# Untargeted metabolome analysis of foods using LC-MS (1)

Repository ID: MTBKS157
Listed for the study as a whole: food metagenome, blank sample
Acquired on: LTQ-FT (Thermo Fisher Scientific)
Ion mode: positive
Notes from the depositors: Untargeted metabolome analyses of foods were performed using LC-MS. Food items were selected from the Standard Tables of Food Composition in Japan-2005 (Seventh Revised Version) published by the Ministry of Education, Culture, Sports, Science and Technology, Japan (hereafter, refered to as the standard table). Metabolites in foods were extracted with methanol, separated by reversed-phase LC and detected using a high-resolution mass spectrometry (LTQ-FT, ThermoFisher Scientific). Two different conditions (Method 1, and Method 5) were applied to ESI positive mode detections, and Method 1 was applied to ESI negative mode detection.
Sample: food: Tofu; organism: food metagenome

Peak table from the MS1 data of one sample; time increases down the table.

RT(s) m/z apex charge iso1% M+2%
308 324.206 4.2e4 1 22 -
315 172.169 2.0e4 - - -
383 391.283 4.1e4 - - -
499 199.987 1.8e4 - - -
559 296.965 2.1e4 - - -
572 283.026 8.9e4 - - -
576 725.398 5.3e4 - - -
578 824.886 8.0e4 - - -
578 782.899 7.6e4 - - -
578 738.894 7.3e4 - - -
580 574.948 1.2e5 - - -
580 583.893 9.6e4 - - -
580 554.431 8.9e4 - - -
580 731.923 7.4e4 - - -
580 710.403 7.3e4 - - -
580 210.072 6.0e4 - - -
580 310.975 5.4e4 - - -
580 754.388 4.5e4 - - -
583 653.913 1.4e5 2 41 -
583 738.902 1.3e5 - - -
583 573.947 1.3e5 2 103 -
583 710.578 7.6e4 - - -
583 674.927 7.4e4 - - -
583 732.912 7.4e4 - - -
583 453.951 7.3e4 - - -
583 387.477 6.7e4 - - -
583 653.414 6.1e4 - - -
583 673.424 5.7e4 - - -
583 575.442 5.1e4 - - -
583 782.236 4.8e4 - - -
583 153.033 4.7e4 - - -
583 826.889 4.6e4 - - -
586 584.893 1.2e5 - - -
586 625.918 1.2e5 - - -
586 567.929 1.1e5 2 53 -
586 753.907 9.5e4 - - -
586 572.945 9.4e4 2 111 -
586 754.896 9.3e4 - - -
586 585.893 9.0e4 - - -
586 811.391 8.6e4 - - -
586 444.968 8.6e4 - - -
586 781.886 8.6e4 - - -
586 491.609 8.4e4 3 121 -
586 719.901 8.2e4 - - -
586 896.874 8.1e4 - - -
586 854.879 7.7e4 - - -
586 388.477 7.5e4 - - -
586 629.438 7.2e4 - - -
586 615.789 6.3e4 - - -
586 712.412 6.1e4 - - -
586 634.252 4.8e4 - - -
586 540.433 4.1e4 - - -
586 677.257 4.0e4 - - -
590 445.466 1.2e5 2 83 -
590 541.932 1.2e5 - - -
590 789.239 1.2e5 - - -
590 681.911 1.2e5 2 59 -
590 632.438 1.2e5 2 75 -
590 427.950 1.1e5 - - -
590 553.931 1.0e5 - - -
590 509.940 9.0e4 - - -
590 610.566 8.7e4 - - -
590 817.876 8.4e4 - - -
590 502.954 7.9e4 - - -
590 863.871 7.5e4 - - -
590 675.927 7.3e4 - - -
590 729.918 7.1e4 - - -
590 710.230 6.5e4 - - -
590 533.613 6.4e4 - - -
590 502.456 6.4e4 - - -
590 747.886 6.2e4 - - -
590 773.559 5.3e4 - - -
590 488.957 5.2e4 - - -
593 750.201 1.5e5 - - -
593 695.908 1.3e5 2 86 -
593 767.891 1.3e5 - - -
593 378.995 1.3e5 - - -
593 595.924 1.3e5 - - -
593 739.900 1.3e5 1 76 -
593 612.644 1.2e5 - - -
593 309.974 1.2e5 - - -
593 624.919 1.2e5 - - -
593 768.893 1.2e5 2 68 -
593 796.891 1.2e5 2 54 -
593 566.927 1.1e5 - - -
593 561.191 1.1e5 - - -
593 652.914 1.1e5 - - -
593 516.970 1.1e5 - - -
593 582.889 1.1e5 - - -
593 730.918 1.0e5 - - -
593 597.926 1.0e5 - - -
593 552.934 1.0e5 - - -
593 752.903 9.2e4 - - -
593 749.570 9.2e4 - - -
593 724.900 9.2e4 - - -
593 482.438 8.5e4 - - -
593 640.416 8.4e4 - - -
593 697.402 8.4e4 2 117 -
593 444.468 8.2e4 - - -
593 481.944 8.1e4 - - -
593 672.237 8.1e4 3 102 -
593 511.938 7.6e4 - - -
593 666.914 7.5e4 - - -
593 460.466 7.2e4 - - -
593 746.906 7.1e4 - - -
593 867.884 6.9e4 - - -
593 563.834 6.9e4 - - -
593 638.597 6.6e4 3 155 -
593 388.977 6.6e4 - - -
593 451.948 6.5e4 - - -
593 662.913 6.4e4 - - -
593 840.382 5.3e4 - - -
593 458.463 4.9e4 - - -
593 757.572 4.7e4 - - -
593 783.389 4.5e4 - - -
597 426.953 1.6e5 - - -
597 629.937 1.5e5 - - -
597 1124.109 1.3e5 - - -
597 639.924 1.3e5 - - -
597 169.046 1.3e5 - - -
597 667.912 1.3e5 2 84 -
597 351.001 1.3e5 - - -
597 1120.603 1.2e5 - - -
597 194.059 1.1e5 - - -
597 490.942 1.1e5 3 145 -
597 853.879 1.1e5 - - -
597 715.907 1.1e5 - - -
597 459.463 9.9e4 2 77 -
597 711.236 9.8e4 - - -
597 510.940 9.2e4 - - -
597 673.928 9.1e4 - - -
597 539.436 9.0e4 - - -
597 747.905 8.9e4 - - -
597 559.447 8.5e4 - - -
597 823.884 8.5e4 - - -
597 568.929 8.3e4 - - -
597 596.928 8.0e4 - - -
597 959.680 7.9e4 - - -
597 777.225 7.8e4 - - -
597 452.951 7.5e4 - - -
597 634.922 7.1e4 - - -
597 846.076 6.9e4 - - -
597 269.010 6.5e4 - - -
597 379.997 5.9e4 - - -
597 400.937 5.7e4 - - -
597 534.277 5.1e4 - - -
597 352.999 4.7e4 - - -
597 724.398 4.7e4 - - -
602 843.093 1.6e5 - - -
602 553.433 1.5e5 - - -
602 753.894 1.3e5 2 55 -
602 677.017 1.3e5 - - -
602 327.984 1.3e5 - - -
602 562.070 1.1e5 - - -
602 834.881 1.1e5 - - -
602 747.086 9.8e4 - - -
602 675.747 9.8e4 - - -
602 519.210 9.1e4 - - -
602 560.320 8.6e4 - - -
602 352.000 8.4e4 - - -
602 723.913 8.2e4 - - -
602 193.061 6.8e4 - - -
602 380.993 6.7e4 - - -
617 147.113 4.0e4 - - -
617 851.768 3.4e4 1 77 -
617 324.206 2.8e4 - - -
617 391.283 1.9e4 - - -
622 770.745 7.8e4 2 79 -
626 872.286 1.4e5 2 89 -
626 934.854 6.1e4 - - -
626 792.257 2.0e4 - - -
632 518.171 5.0e4 - - -
639 197.101 2.3e4 - - -
643 666.825 5.0e4 - - -
643 553.012 3.1e4 - - -
643 226.951 2.7e4 - - -
643 265.089 2.6e4 - - -
648 304.150 8.7e4 - - -
648 652.714 8.2e4 - - -
648 620.766 7.1e4 - - -
648 552.779 6.6e4 - - -
648 788.692 6.2e4 - - -
648 598.836 5.6e4 - - -
648 378.900 5.4e4 - - -
648 584.727 5.3e4 - - -
648 918.709 4.1e4 - - -
648 636.975 3.3e4 - - -
653 394.874 1.5e5 - - -
653 242.925 1.1e5 - - -
653 462.861 1.0e5 - - -
653 310.913 1.0e5 - - -
653 682.797 9.5e4 - - -
653 766.760 9.0e4 - - -
653 530.849 8.0e4 - - -
653 568.984 4.5e4 - - -
653 516.738 3.7e4 - - -
653 485.024 3.2e4 - - -
657 782.736 1.6e5 - - -
657 698.772 1.6e5 - - -
657 919.252 1.5e5 - - -
657 614.809 1.4e5 - - -
657 866.695 1.4e5 - - -
657 950.654 1.0e5 - - -
657 175.119 8.9e4 - - -
657 276.872 7.8e4 - - -
657 750.785 7.4e4 - - -
657 850.726 7.4e4 - - -
657 632.785 6.2e4 - - -
657 734.814 4.6e4 - - -
657 720.934 3.6e4 - - -
661 190.912 1.6e5 - - -
661 746.694 1.6e5 - - -
661 290.847 1.5e5 - - -
661 442.796 1.2e5 - - -
661 732.712 1.1e5 - - -
661 648.754 8.9e4 - - -
661 966.631 8.6e4 - - -
661 526.758 8.6e4 - - -
661 580.769 8.4e4 - - -
661 800.703 8.3e4 - - -
661 830.665 7.9e4 - - -
661 428.822 7.8e4 - - -
661 496.808 7.7e4 - - -
661 174.938 5.7e4 - - -
661 360.832 5.5e4 - - -
661 344.859 5.3e4 - - -
661 433.012 3.3e4 - - -
665 206.886 1.2e5 - - -
665 962.231 9.2e4 - - -
668 841.340 1.5e5 - - -
668 879.295 1.2e5 - - -
668 213.075 1.1e5 - - -
668 967.415 9.5e4 - - -
668 297.035 7.0e4 - - -
668 481.131 5.7e4 - - -
668 839.152 4.8e4 - - -
668 1104.922 4.2e4 - - -
668 966.110 4.2e4 - - -
671 562.070 9.5e4 - - -
671 516.973 7.4e4 - - -
671 563.832 5.9e4 - - -
671 502.246 4.2e4 - - -
671 704.809 1.9e4 - - -
675 964.819 1.1e5 - - -
675 962.246 1.1e5 - - -
675 614.732 9.1e4 - - -
675 374.808 5.6e4 - - -
677 1439.394 1.3e5 - - -
677 613.865 1.3e5 - - -
677 562.950 9.9e4 - - -
677 517.717 8.7e4 - - -
677 705.333 6.4e4 - - -
677 610.566 6.1e4 - - -
677 673.216 5.9e4 - - -
677 560.322 5.5e4 - - -
677 518.837 4.7e4 - - -
680 1223.368 1.6e5 - - -
680 728.282 1.5e5 - - -
680 1030.315 1.1e5 - - -
680 747.088 6.7e4 - - -
680 671.961 3.9e4 - - -
680 704.904 3.4e4 2 121 -
680 705.506 2.9e4 - - -
685 813.293 1.4e5 - - -
685 1284.287 8.8e4 - - -
685 802.280 6.5e4 - - -
685 993.356 4.8e4 - - -
687 619.063 8.9e4 - - -
687 580.208 7.5e4 - - -
687 1123.219 6.3e4 - - -
687 675.747 3.7e4 - - -
689 959.288 1.5e5 1 40 -
689 651.246 1.2e5 - - -
689 566.227 4.5e4 - - -
689 536.220 2.4e4 - - -
691 243.183 1.1e5 - - -
691 1026.374 1.0e5 1 41 -
691 839.164 2.4e4 - - -
691 1353.991 2.4e4 - - -
694 1128.406 7.3e4 - - -
694 680.271 5.4e4 - - -
694 1107.323 4.1e4 - - -
694 843.299 3.5e4 - - -
697 258.110 1.1e5 - - -
697 899.266 1.0e5 - - -
697 1318.454 6.7e4 1 79 -
697 564.212 5.9e4 - - -
697 844.295 5.8e4 1 42 -
697 1186.409 4.3e4 - - -
699 695.276 9.5e4 1 26 -
699 476.194 7.5e4 - - -
699 883.292 4.4e4 1 41 -
701 735.253 1.2e5 - - -
701 534.203 1.1e5 - - -
701 603.152 8.0e4 - - -
701 379.121 6.4e4 - - -
701 753.233 3.7e4 - - -
701 148.060 3.3e4 - - -
701 358.142 2.7e4 - - -
703 721.238 1.5e5 1 33 -
703 374.166 4.1e4 - - -
706 994.348 9.7e4 1 37 -
706 441.100 7.3e4 - - -
706 462.182 4.9e4 - - -
706 539.219 3.0e4 - - -
706 858.263 3.0e4 - - -
708 195.086 7.6e4 - - -
708 945.271 6.0e4 - - -
708 774.285 3.2e4 - - -
708 183.086 2.4e4 - - -
708 279.047 2.1e4 - - -
708 475.176 1.9e4 - - -
711 523.181 9.4e4 - - -
711 537.202 7.5e4 - - -
711 634.219 4.9e4 - - -
711 354.096 3.8e4 - - -
711 1125.328 3.5e4 - - -
715 503.208 9.9e4 - - -
715 423.089 3.9e4 - - -
715 1010.343 3.2e4 - - -
715 1193.368 2.9e4 - - -
715 900.196 2.2e4 - - -
718 687.177 1.6e5 - - -
718 885.246 1.5e5 1 35 18
718 1027.358 1.4e5 1 32 -
718 829.281 1.2e5 1 36 -
718 1029.281 9.8e4 1 51 -
718 307.102 9.0e4 - - -
718 342.139 7.3e4 - - -
718 388.181 7.2e4 - - -
718 1189.413 6.6e4 1 54 -
718 851.261 5.9e4 - - -
718 509.147 5.7e4 - - -
718 204.086 5.6e4 - - -
718 671.200 5.4e4 - - -
718 991.334 4.9e4 - - -
718 562.949 3.6e4 - - -
718 612.643 3.4e4 - - -
718 517.713 3.1e4 - - -
718 747.085 2.8e4 - - -
718 271.081 2.8e4 - - -
718 1351.462 2.5e4 - - -
718 366.140 2.2e4 - - -
718 563.837 2.2e4 - - -
721 869.274 7.6e4 1 31 -
721 205.118 5.9e4 - - -
721 664.115 5.3e4 - - -
721 666.241 4.1e4 - - -
721 266.086 3.9e4 - - -
721 846.306 3.9e4 - - -
721 690.219 3.1e4 - - -
721 1381.038 3.0e4 - - -
721 785.222 2.5e4 - - -
724 1049.329 1.0e5 1 38 -
724 696.217 9.6e4 2 54 -
724 547.234 8.4e4 - - -
724 712.198 8.1e4 - - -
724 1044.382 8.0e4 - - -
724 476.195 7.2e4 - - -
724 1054.819 6.9e4 1 26 -
724 1038.337 6.4e4 2 90 -
724 1227.362 5.4e4 - - -
724 864.315 4.8e4 - - -
724 867.782 4.7e4 - - -
724 1210.376 4.5e4 1 81 -
724 464.142 4.2e4 - - -
724 1055.321 3.8e4 - - -
724 384.149 2.2e4 - - -
728 738.151 1.1e5 1 37 -
728 883.259 9.3e4 2 64 -
728 541.141 3.2e4 - - -
728 712.702 3.0e4 - - -
732 775.133 9.3e4 - - -
732 861.292 4.8e4 - - -
736 948.303 6.4e4 - - -
736 605.202 3.7e4 - - -
736 516.970 1.8e4 - - -
739 238.092 1.3e5 - - -
739 986.257 1.3e5 1 30 -
739 379.134 1.1e5 - - -
739 659.100 7.3e4 - - -
739 228.050 6.7e4 - - -
739 970.276 6.1e4 - - -
739 750.215 4.8e4 - - -
739 852.235 4.2e4 - - -
739 408.113 3.8e4 - - -
739 426.124 3.2e4 - - -
739 965.336 3.2e4 - - -
739 847.060 1.9e4 - - -
739 633.153 1.9e4 - - -
742 1014.291 1.3e5 1 38 -
742 438.171 1.2e5 - - -
742 841.327 9.4e4 1 37 -
742 907.203 9.1e4 1 39 -
742 175.107 7.7e4 - - -
742 623.213 7.5e4 - - -
742 728.141 7.5e4 - - -
742 660.105 6.3e4 - - -
742 869.248 5.8e4 - - -
742 893.212 4.0e4 - - -
